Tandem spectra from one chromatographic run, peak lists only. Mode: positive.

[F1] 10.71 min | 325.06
strong (>30%): 122.010
medium (5-30%): 74.007 222.026 281.096 101.024 130.050 84.082 279.083
weak (<5%): 177.033 277.049 70.066

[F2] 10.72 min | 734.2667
strong (>30%): 316.101 441.146 662.236
medium (5-30%): 226.070 626.225 97.048 302.069 113.110 62.885

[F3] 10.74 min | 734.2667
strong (>30%): 316.101 441.150 662.236 734.261
medium (5-30%): 644.229 226.068 258.788 226.873 551.675 131.067 98.869 138.125 157.103 165.833

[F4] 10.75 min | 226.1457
strong (>30%): 226.144 208.097 208.133
medium (5-30%): 138.092 152.071 164.107 166.087
weak (<5%): 180.102 190.087 110.097 137.084 162.092 180.138

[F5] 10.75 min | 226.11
strong (>30%): 226.108 208.097 208.133
medium (5-30%): 138.092 152.071 166.087 110.097 180.102
weak (<5%): 164.107 190.086 162.092 137.083 180.139

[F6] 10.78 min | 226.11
strong (>30%): 226.108 208.097 208.133 138.092
medium (5-30%): 152.071 110.097 180.102 164.107
weak (<5%): 166.087 190.087 137.084 180.138 162.091

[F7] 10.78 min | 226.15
strong (>30%): 208.097 208.133 138.092
medium (5-30%): 152.071 110.097 164.107 190.086 180.102 166.087
weak (<5%): 137.084 162.091

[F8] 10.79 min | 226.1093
strong (>30%): 226.108 208.097 208.133
medium (5-30%): 138.092 152.071 110.097
weak (<5%): 180.102 164.107 190.086 166.087 137.084 162.091

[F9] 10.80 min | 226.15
strong (>30%): 208.097 208.133 138.092
medium (5-30%): 152.071 110.097 190.086 180.102 164.107 166.086
weak (<5%): 137.084 162.092

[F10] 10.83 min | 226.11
strong (>30%): 226.108 208.097 208.133
medium (5-30%): 138.092 110.097
weak (<5%): 152.071 180.102 190.086 164.107 166.087 137.083 162.091

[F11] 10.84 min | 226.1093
strong (>30%): 226.108 208.097
medium (5-30%): 208.133 138.092
weak (<5%): 110.097 152.071 190.087 180.102 164.107 137.084 166.087 162.092

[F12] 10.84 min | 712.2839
strong (>30%): 138.055 168.065
medium (5-30%): 126.055 204.087 186.077 547.384 348.890 218.965

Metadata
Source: Streptomyces coelicolor
Mass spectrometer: Diones UltiMate 3000
Preparation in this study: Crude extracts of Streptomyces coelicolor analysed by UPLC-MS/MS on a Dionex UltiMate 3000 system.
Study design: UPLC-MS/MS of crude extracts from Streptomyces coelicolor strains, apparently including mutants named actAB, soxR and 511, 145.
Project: Streptomyces data August 2019
Repository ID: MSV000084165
